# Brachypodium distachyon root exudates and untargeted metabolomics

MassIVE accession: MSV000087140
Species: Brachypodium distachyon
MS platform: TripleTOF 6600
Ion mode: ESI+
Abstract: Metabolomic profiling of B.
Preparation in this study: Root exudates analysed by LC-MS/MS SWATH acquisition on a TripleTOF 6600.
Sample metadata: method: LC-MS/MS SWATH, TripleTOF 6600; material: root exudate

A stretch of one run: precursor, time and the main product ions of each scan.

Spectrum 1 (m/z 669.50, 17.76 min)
196.0620 [100] | 234.0153 [43] | 565.1460 [40] | 413.0861 [35] | 218.0390 [25] | 429.0632 [21] | 547.1368 [18] | 587.1276 [18] | 603.1008 [15] | 415.0839 [11]

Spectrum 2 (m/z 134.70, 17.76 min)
58.9876 [100] | 62.9896 [87] | 82.9903 [56] | 50.9719 [37] | 74.9771 [34] | 81.9905 [30] | 72.9367 [18] | 101.9971 [13] | 75.9794 [13] | 85.9607 [13]

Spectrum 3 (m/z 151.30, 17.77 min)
72.9365 [100] | 57.9342 [38] | 59.9298 [22] | 102.9277 [21] | 74.9341 [16] | 55.9338 [16] | 62.9893 [14] | 87.9044 [12] | 61.0104 [12] | 71.9285 [10]

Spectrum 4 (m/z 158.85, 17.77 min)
79.0207 [100] | 63.9973 [56] | 61.0105 [13] | 119.9156 [9] | 58.0657 [7] | 120.9255 [6] | 57.9341 [6] | 62.9894 [6] | 62.0178 [5] | 81.0154 [4]

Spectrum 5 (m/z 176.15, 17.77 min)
101.0028 [100] | 134.9552 [24] | 79.0211 [17] | 55.9349 [8] | 56.9416 [7] | 72.9354 [7] | 57.9340 [7] | 119.9160 [6] | 101.9194 [6] | 148.1088 [6]

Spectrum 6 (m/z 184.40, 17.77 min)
174.0058 [100] | 130.9509 [25] | 79.0212 [16] | 108.0275 [14] | 102.9698 [14] | 118.9988 [12] | 84.9580 [12] | 175.0059 [11] | 181.9531 [8] | 56.0495 [8]

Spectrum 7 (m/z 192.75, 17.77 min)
100.0750 [100] | 114.0898 [26] | 70.0648 [20] | 189.9826 [15] | 152.0363 [14] | 56.0495 [11] | 174.0049 [7] | 176.0010 [6] | 175.0053 [6] | 119.9176 [6]

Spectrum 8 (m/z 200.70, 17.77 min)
100.0750 [100] | 197.0633 [98] | 198.0574 [86] | 135.9459 [58] | 101.0773 [46] | 120.9238 [45] | 57.9350 [39] | 137.9408 [35] | 163.9514 [27] | 119.9145 [24]

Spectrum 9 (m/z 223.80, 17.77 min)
103.0048 [100] | 146.9939 [63] | 142.9899 [44] | 127.9657 [20] | 104.0047 [15] | 196.0582 [15] | 105.0016 [14] | 220.1990 [10] | 79.0192 [10] | 147.9957 [9]

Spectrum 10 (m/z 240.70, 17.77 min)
163.9843 [100] | 148.9613 [81] | 196.0610 [28] | 218.0309 [27] | 165.9816 [20] | 164.9858 [16] | 150.9577 [14] | 149.9622 [12] | 85.9713 [12] | 84.9592 [6]

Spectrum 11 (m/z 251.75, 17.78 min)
170.9154 [100] | 196.0626 [97] | 218.0325 [78] | 168.9153 [61] | 172.9122 [59] | 134.9451 [45] | 234.0074 [42] | 153.8916 [42] | 119.9161 [38] | 155.8907 [38]

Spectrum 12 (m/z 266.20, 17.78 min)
196.0614 [100] | 133.9469 [64] | 101.9488 [62] | 118.9225 [51] | 179.9613 [39] | 134.9403 [33] | 100.0741 [24] | 195.9453 [24] | 251.9794 [24] | 117.0203 [23]

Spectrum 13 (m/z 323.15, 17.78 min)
120.0797 [100] | 163.9849 [33] | 196.0618 [25] | 179.9627 [22] | 152.9431 [19] | 218.0311 [18] | 234.0075 [14] | 251.9804 [11] | 170.9153 [10] | 241.9981 [9]

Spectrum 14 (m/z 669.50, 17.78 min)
565.1469 [100] | 196.0623 [94] | 587.1270 [54] | 547.1371 [47] | 234.0155 [45] | 603.1018 [44] | 218.0383 [24] | 413.0852 [23] | 566.1523 [23] | 529.1259 [22]

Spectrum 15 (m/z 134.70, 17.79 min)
58.9877 [100] | 62.9899 [85] | 82.9915 [50] | 74.9776 [39] | 50.9723 [34] | 81.9899 [23] | 72.9361 [17] | 75.9801 [13] | 101.9971 [11] | 85.9615 [11]

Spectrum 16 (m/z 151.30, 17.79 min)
72.9367 [100] | 57.9343 [44] | 59.9290 [22] | 102.9276 [21] | 55.9345 [16] | 62.9883 [15] | 87.9044 [13] | 74.9352 [13] | 61.0101 [10] | 116.9071 [10]

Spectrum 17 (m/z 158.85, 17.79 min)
79.0206 [100] | 63.9971 [55] | 61.0099 [13] | 119.9163 [6] | 58.0642 [6] | 62.0178 [6] | 57.9344 [5] | 120.9225 [5] | 62.9898 [5] | 100.0735 [4]

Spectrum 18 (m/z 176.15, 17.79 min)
101.0022 [100] | 134.9533 [35] | 79.0208 [20] | 56.9410 [11] | 101.9965 [11] | 101.9210 [9] | 146.0585 [8] | 57.9344 [8] | 72.9357 [7] | 102.9284 [7]

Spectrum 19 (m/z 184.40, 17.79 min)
174.0053 [100] | 130.9513 [17] | 79.0200 [16] | 118.9994 [15] | 102.9676 [10] | 108.0290 [10] | 175.0061 [9] | 181.9549 [8] | 100.9903 [8] | 84.9583 [7]

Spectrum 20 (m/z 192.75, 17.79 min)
100.0748 [100] | 114.0899 [29] | 70.0647 [24] | 189.9821 [19] | 152.0354 [13] | 56.0493 [12] | 176.0009 [9] | 118.9236 [8] | 175.0070 [7] | 119.9185 [7]

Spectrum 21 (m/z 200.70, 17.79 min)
100.0758 [100] | 197.0648 [100] | 135.9469 [75] | 198.0546 [74] | 101.0772 [62] | 57.9340 [44] | 120.9218 [40] | 119.9156 [37] | 137.9422 [33] | 163.9521 [27]

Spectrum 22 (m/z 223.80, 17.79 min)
103.0049 [100] | 146.9941 [64] | 142.9890 [34] | 127.9662 [18] | 105.0023 [16] | 148.9916 [11] | 104.0059 [10] | 220.2037 [10] | 128.9408 [9] | 79.0209 [8]

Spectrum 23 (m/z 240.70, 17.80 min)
163.9845 [100] | 148.9609 [72] | 196.0609 [22] | 218.0305 [20] | 165.9822 [18] | 150.9585 [16] | 164.9847 [15] | 85.9717 [12] | 149.9619 [10] | 84.9590 [7]

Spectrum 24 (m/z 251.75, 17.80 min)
170.9149 [100] | 168.9146 [79] | 196.0617 [64] | 153.8911 [55] | 172.9116 [52] | 218.0313 [50] | 134.9449 [38] | 234.0087 [34] | 155.8882 [33] | 119.9156 [30]

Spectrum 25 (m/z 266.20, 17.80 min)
196.0618 [100] | 101.9487 [61] | 133.9462 [46] | 134.9386 [38] | 118.9229 [33] | 179.9612 [33] | 136.9554 [22] | 180.9815 [20] | 117.0195 [20] | 195.9452 [19]

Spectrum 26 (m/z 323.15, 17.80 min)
120.0793 [100] | 163.9839 [62] | 179.9613 [41] | 152.9422 [38] | 196.0611 [38] | 218.0304 [26] | 234.0078 [23] | 170.9161 [23] | 251.9816 [21] | 241.9956 [19]

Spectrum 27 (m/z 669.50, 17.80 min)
565.1464 [100] | 196.0620 [75] | 587.1270 [59] | 547.1366 [49] | 603.1010 [44] | 234.0150 [36] | 529.1263 [23] | 566.1504 [23] | 379.0756 [21] | 218.0382 [19]

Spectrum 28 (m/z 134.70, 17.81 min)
58.9878 [100] | 62.9895 [89] | 82.9908 [57] | 74.9774 [42] | 50.9723 [38] | 81.9896 [24] | 72.9370 [18] | 84.9588 [14] | 85.9633 [14] | 75.9803 [13]

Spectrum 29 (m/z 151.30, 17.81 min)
72.9363 [100] | 57.9340 [45] | 102.9286 [27] | 62.9890 [20] | 55.9345 [20] | 59.9291 [19] | 74.9345 [16] | 87.9051 [15] | 61.0099 [12] | 130.9508 [12]

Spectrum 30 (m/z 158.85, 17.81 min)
79.0204 [100] | 63.9974 [53] | 61.0106 [13] | 119.9165 [9] | 62.9887 [5] | 58.0651 [5] | 135.9458 [4] | 57.9344 [4] | 120.9225 [4] | 62.0185 [3]
